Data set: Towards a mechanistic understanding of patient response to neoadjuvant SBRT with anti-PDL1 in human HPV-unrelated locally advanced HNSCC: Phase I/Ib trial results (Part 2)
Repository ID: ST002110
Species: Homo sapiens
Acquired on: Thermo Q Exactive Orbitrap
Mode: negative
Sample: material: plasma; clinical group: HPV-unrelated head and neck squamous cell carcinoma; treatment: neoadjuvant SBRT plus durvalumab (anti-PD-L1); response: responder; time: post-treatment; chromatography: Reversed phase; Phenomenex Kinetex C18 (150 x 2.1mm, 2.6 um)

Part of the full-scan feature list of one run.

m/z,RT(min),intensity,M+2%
552.331,3.77,5.1e4,-
789.613,3.77,4.8e4,-
478.294,3.77,4.8e4,-
452.278,3.77,4.7e4,-
98.034,3.77,4.3e4,-
476.278,3.77,3.9e4,-
869.675,3.77,3.8e4,-
733.550,3.77,3.2e4,-
857.675,3.77,3.1e4,-
102.018,3.77,3.1e4,-
861.550,3.77,2.8e4,-
92.927,3.77,2.8e4,-
787.597,3.77,2.7e4,-
745.551,3.77,2.7e4,-
221.081,3.77,2.3e4,-
540.367,3.77,2.3e4,-
817.638,3.77,2.1e4,-
150.066,3.78,2.0e5,-
148.050,3.78,2.0e5,-
134.071,3.78,1.9e5,-
201.025,3.78,1.9e5,-
115.919,3.78,1.9e5,-
138.066,3.78,1.8e5,-
72.992,3.78,1.7e5,-
162.077,3.78,1.7e5,-
213.089,3.78,1.7e5,-
215.104,3.78,1.7e5,-
159.938,3.78,1.6e5,-
172.062,3.78,1.6e5,-
175.062,3.78,1.6e5,-
115.002,3.78,1.5e5,-
200.093,3.78,1.5e5,-
234.975,3.78,1.4e5,-
96.055,3.78,1.4e5,-
198.078,3.78,1.4e5,-
112.987,3.78,1.4e5,-
174.078,3.78,1.4e5,-
149.082,3.78,1.3e5,-
144.922,3.78,1.3e5,-
802.561,3.78,1.3e5,-
201.089,3.78,1.3e5,-
177.077,3.78,1.2e5,-
133.039,3.78,1.2e5,-
165.077,3.78,1.1e5,-
100.003,3.78,1.1e5,-
162.066,3.78,1.1e5,-
235.973,3.78,1.1e5,-
188.093,3.78,1.1e5,-
81.044,3.78,1.1e5,-
188.971,3.78,1.0e5,-
160.910,3.78,1.0e5,-
131.035,3.78,9.9e4,-
185.082,3.78,9.7e4,-
189.077,3.78,9.7e4,-
123.901,3.78,8.6e4,-
131.070,3.78,8.6e4,-
240.100,3.78,8.5e4,-
208.934,3.78,8.5e4,-
190.073,3.78,8.3e4,-
202.073,3.78,8.2e4,-
204.088,3.78,8.2e4,-
142.974,3.78,8.0e4,-
160.062,3.78,8.0e4,-
227.104,3.78,7.9e4,-
137.034,3.78,7.9e4,-
123.066,3.78,7.4e4,-
201.112,3.78,7.3e4,-
94.040,3.78,7.3e4,-
149.046,3.78,7.3e4,-
183.067,3.78,7.1e4,-
135.970,3.78,7.1e4,-
80.024,3.78,6.9e4,-
216.088,3.78,6.9e4,-
214.109,3.78,6.8e4,-
191.093,3.78,6.8e4,-
239.105,3.78,6.6e4,-
266.116,3.78,6.6e4,-
175.098,3.78,6.2e4,-
156.943,3.78,6.2e4,-
161.046,3.78,6.2e4,-
192.911,3.78,6.1e4,-
158.071,3.78,6.1e4,-
187.073,3.78,6.0e4,-
885.550,3.78,6.0e4,-
99.924,3.78,5.9e4,-
203.092,3.78,5.8e4,-
229.084,3.78,5.5e4,-
201.077,3.78,5.4e4,-
236.971,3.78,5.4e4,-
218.104,3.78,5.3e4,-
295.807,3.78,5.2e4,-
160.050,3.78,5.1e4,-
137.082,3.78,5.1e4,-
164.082,3.78,5.0e4,-
178.061,3.78,5.0e4,-
151.061,3.78,4.9e4,-
84.008,3.78,4.9e4,-
142.040,3.78,4.8e4,-
243.100,3.78,4.7e4,-
228.088,3.78,4.7e4,-
140.045,3.78,4.6e4,-
154.061,3.78,4.6e4,-
202.109,3.78,4.5e4,-
176.093,3.78,4.5e4,-
254.116,3.78,4.5e4,-
854.591,3.78,4.4e4,-
122.071,3.78,4.4e4,-
205.072,3.78,4.4e4,-
93.044,3.78,4.2e4,-
215.092,3.78,4.2e4,-
67.029,3.78,4.0e4,-
152.082,3.78,4.0e4,-
224.094,3.78,3.9e4,-
152.045,3.78,3.7e4,-
166.061,3.78,3.6e4,-
180.077,3.78,3.6e4,-
125.899,3.78,3.6e4,-
193.072,3.78,3.5e4,-
230.104,3.78,3.5e4,-
192.077,3.78,3.4e4,-
179.056,3.78,3.4e4,-
279.233,3.78,3.4e4,-
219.088,3.78,3.3e4,-
176.082,3.78,3.1e4,-
843.658,3.78,3.1e4,-
110.071,3.78,2.3e4,-
241.217,3.78,2.2e4,-
229.108,3.78,2.1e4,-
788.545,3.78,2.0e4,-
169.061,3.78,1.9e4,-
146.071,3.78,2.1e5,-
195.905,3.78,1.9e5,-
144.055,3.78,1.6e5,-
135.893,3.78,1.3e5,-
160.934,3.78,1.1e5,-
197.901,3.78,1.1e5,-
225.089,3.78,1.1e5,-
274.879,3.78,1.0e5,-
165.018,3.78,1.0e5,-
252.100,3.78,8.6e4,-
119.035,3.78,8.4e4,-
210.930,3.78,8.2e4,-
237.089,3.78,7.6e4,-
187.009,3.78,7.2e4,-
229.144,3.78,6.6e4,-
119.060,3.78,6.2e4,-
211.060,3.78,6.0e4,-
215.128,3.78,5.2e4,-
199.073,3.78,5.1e4,-
253.809,3.78,4.7e4,-
248.973,3.78,4.5e4,-
554.346,3.78,4.4e4,-
145.086,3.78,4.4e4,-
251.105,3.78,3.6e4,-
232.924,3.78,3.5e4,-
131.060,3.78,3.0e4,-
174.066,3.78,3.0e4,-
199.097,3.78,2.5e4,-
231.087,3.78,2.4e4,-
259.155,3.78,2.3e4,-
775.597,3.78,2.3e4,-
792.574,3.78,1.8e4,-
242.176,3.79,2.0e5,-
171.102,3.79,1.2e5,-
243.160,3.79,1.1e5,-
241.144,3.79,1.0e5,-
211.921,3.79,7.3e4,-
240.160,3.79,7.0e4,-
281.248,3.79,5.4e4,-
180.940,3.79,4.8e4,-
227.201,3.79,4.2e4,-
185.117,3.79,4.1e4,-
275.054,3.79,3.8e4,-
144.976,3.79,2.6e4,-
228.160,3.79,1.8e4,-
298.807,3.80,1.3e5,-
174.953,3.80,9.9e4,-
187.133,3.80,8.9e4,-
174.040,3.80,7.3e4,-
199.133,3.80,4.1e4,-
269.176,3.80,3.6e4,-
257.176,3.80,3.3e4,-
88.039,3.80,3.1e4,-
116.070,3.80,2.9e4,-
359.171,3.80,2.7e4,-
156.000,3.80,2.7e4,-
164.010,3.80,2.2e4,-
189.112,3.80,1.9e4,-
257.139,3.80,1.8e4,-
177.948,3.80,1.7e4,-
283.191,3.80,1.3e5,-
221.121,3.80,1.2e5,-
282.207,3.80,1.1e5,-
154.946,3.80,1.1e5,-
173.117,3.80,8.7e4,-
156.996,3.80,7.7e4,-
231.123,3.80,6.1e4,-
285.207,3.80,4.4e4,-
174.991,3.80,4.2e4,-
231.160,3.80,4.2e4,-
130.086,3.80,4.0e4,-
293.176,3.80,3.9e4,-
98.954,3.80,3.4e4,-
213.149,3.80,3.3e4,-
329.288,3.80,3.2e4,-
287.222,3.80,2.9e4,-
160.976,3.80,2.7e4,-
173.957,3.80,2.6e4,-
241.074,3.80,2.6e4,-
145.031,3.80,2.4e4,-
112.936,3.80,2.3e4,-
205.123,3.80,2.2e4,-
123.968,3.80,1.8e4,-
213.185,3.80,1.7e4,-
285.989,3.81,4.4e4,-
201.149,3.81,4.0e4,-
526.315,3.81,2.3e4,-
229.180,3.81,2.1e4,-
164.888,3.81,2.1e4,-
401.291,3.81,1.5e4,-
76.968,3.82,1.6e5,-
73.028,3.82,1.3e5,-
540.331,3.82,5.9e4,-
376.226,3.82,4.2e4,-
196.885,3.82,3.8e4,-
964.590,3.82,3.0e4,-
243.196,3.82,2.6e4,-
118.941,3.82,2.6e4,-
227.165,3.82,2.5e4,-
245.175,3.82,2.1e4,-
176.948,3.82,1.6e5,-
580.326,3.82,1.6e5,-
582.378,3.82,1.5e5,-
236.916,3.82,9.0e4,-
348.000,3.82,7.6e4,-
347.003,3.82,4.8e4,-
307.958,3.82,4.5e4,-
306.960,3.82,4.4e4,-
204.903,3.82,3.8e4,-
240.077,3.82,2.9e4,-
763.560,3.82,2.3e4,-
201.904,3.82,2.2e4,-
202.902,3.82,2.1e4,-
97.974,3.82,2.1e4,-
433.236,3.82,1.9e4,-
168.998,3.82,1.7e4,-
171.047,3.82,1.6e4,-
93.000,3.82,1.6e4,-
203.947,3.82,1.5e4,-
270.812,3.82,1.5e4,-
158.892,3.83,1.3e5,-
215.009,3.83,1.1e5,-
299.098,3.83,9.8e4,-
568.362,3.83,6.1e4,-
257.212,3.83,1.8e4,-
842.553,3.83,1.4e4,-
232.979,3.83,1.4e4,-
203.904,3.83,1.4e4,-
346.055,3.83,1.3e4,-
238.911,3.84,8.0e4,-
197.901,3.84,5.7e4,-
259.191,3.84,2.2e4,-
354.852,3.84,2.2e4,-
308.955,3.84,1.7e4,-
273.207,3.84,1.6e4,-
593.479,3.84,1.6e4,-
273.010,3.84,1.5e4,-
542.310,3.84,1.4e4,-
299.958,3.84,1.4e4,-
276.874,3.84,1.5e5,-
378.241,3.84,1.5e5,-
178.944,3.84,8.4e4,-
584.357,3.84,6.2e4,-
271.228,3.84,5.1e4,-
199.896,3.84,4.4e4,-
277.874,3.84,3.5e4,-
278.870,3.84,3.4e4,-
246.939,3.84,2.5e4,-
269.212,3.84,2.2e4,-
158.992,3.84,2.1e4,-
316.890,3.84,2.0e4,-
104.006,3.84,1.9e4,-
818.553,3.84,1.8e4,-
820.568,3.84,1.5e4,-
200.903,3.84,1.4e4,-
239.871,3.85,3.1e4,-
299.044,3.85,2.8e4,-
240.907,3.85,2.1e4,-
253.217,3.85,1.8e4,-
297.243,3.85,9.9e3,-
231.087,3.86,1.1e4,-
158.892,3.86,1.5e5,-
79.029,3.86,8.1e4,-
240.870,3.86,7.7e4,-
161.008,3.86,1.1e4,-
118.997,3.87,1.0e4,-
114.935,3.88,1.4e5,-
116.933,3.88,8.0e4,-
129.018,3.88,5.9e4,-
495.405,3.88,1.6e4,-
110.968,3.88,1.1e4,-
133.013,3.89,4.5e4,-
236.870,3.89,3.5e4,-
118.898,3.89,1.9e4,-
143.914,3.89,1.8e4,-
201.892,3.89,1.7e4,-
493.389,3.89,1.6e4,-
203.056,3.89,1.4e4,-
183.102,3.89,9.4e3,-
237.871,3.89,5.6e4,-
147.029,3.89,4.4e4,-
80.010,3.89,1.7e4,-
312.927,3.89,1.7e4,-
171.909,3.89,1.6e4,-
310.978,3.89,8.1e3,-
234.872,3.91,5.1e4,-
240.081,3.91,1.8e4,-
221.066,3.91,1.7e4,-
632.172,3.91,1.4e4,-
295.807,3.91,1.0e4,-
137.890,3.91,1.7e5,-
158.892,3.91,1.6e5,-
78.957,3.91,1.4e5,-
193.023,3.91,1.0e5,-
173.008,3.91,8.5e4,-
161.099,3.91,5.8e4,-
238.870,3.91,5.7e4,-
138.889,3.91,4.2e4,-
196.894,3.91,3.4e4,-
242.872,3.91,3.2e4,-
329.030,3.91,3.1e4,-
176.935,3.91,1.8e4,-
202.928,3.91,1.7e4,-
380.257,3.91,1.5e4,-
98.965,3.91,1.3e4,-
156.004,3.91,1.2e4,-
131.060,3.91,1.1e4,-
372.970,3.91,1.1e4,-
300.099,3.91,9.9e3,-
309.856,3.91,9.4e3,-
557.456,3.91,8.1e3,-
292.944,3.91,7.6e3,-
199.169,3.92,3.5e4,-
273.942,3.92,1.1e4,-
104.034,3.92,9.1e3,-
217.853,3.93,3.6e4,-
296.828,3.93,1.2e4,-
146.045,3.93,1.1e4,-
184.954,3.93,9.4e4,-
290.945,3.93,6.3e4,-
294.993,3.93,4.8e4,-
140.964,3.93,1.6e4,-
293.997,3.93,1.6e4,-
66.010,3.93,1.4e4,-
170.046,3.93,1.1e4,-
138.895,3.93,1.1e4,-
152.034,3.93,9.8e3,-
161.034,3.93,8.5e3,-
175.071,3.93,8.5e3,-
161.912,3.94,1.2e4,-
340.795,3.94,1.2e4,-
292.836,3.94,1.1e4,-
112.011,3.95,1.2e4,-
185.954,3.95,1.1e4,-
105.018,3.95,1.0e4,-
216.853,3.95,1.6e5,-
95.979,3.95,8.0e4,-
77.968,3.95,7.0e3,-
294.831,3.96,1.0e5,-
244.939,3.96,6.9e4,-
93.027,3.96,3.2e4,-
156.959,3.96,2.6e4,-
200.949,3.97,3.4e4,-
214.859,3.97,1.9e4,-
234.819,3.97,1.1e4,-
97.028,3.97,1.0e4,-
116.042,3.97,9.9e3,-
139.039,3.97,8.4e3,-
116.981,3.97,8.2e3,-
149.060,3.98,1.0e4,-
155.081,3.98,9.7e3,-
218.851,3.99,1.1e4,-
165.066,3.99,8.3e3,-
96.983,3.99,1.3e4,-
132.945,3.99,7.8e3,-
112.003,4.00,1.1e4,-
164.894,4.01,1.8e5,-
158.892,4.01,1.8e5,-
96.976,4.01,5.1e4,-
346.993,4.01,4.4e4,-
174.946,4.01,3.3e4,-
207.105,4.01,2.3e4,-
121.059,4.01,1.8e4,-
117.002,4.01,1.6e4,-
227.041,4.01,1.2e4,-
93.021,4.01,1.1e4,-
270.812,4.01,9.2e3,-
158.054,4.01,9.0e3,-
170.071,4.01,8.9e3,-
201.088,4.01,8.6e3,-
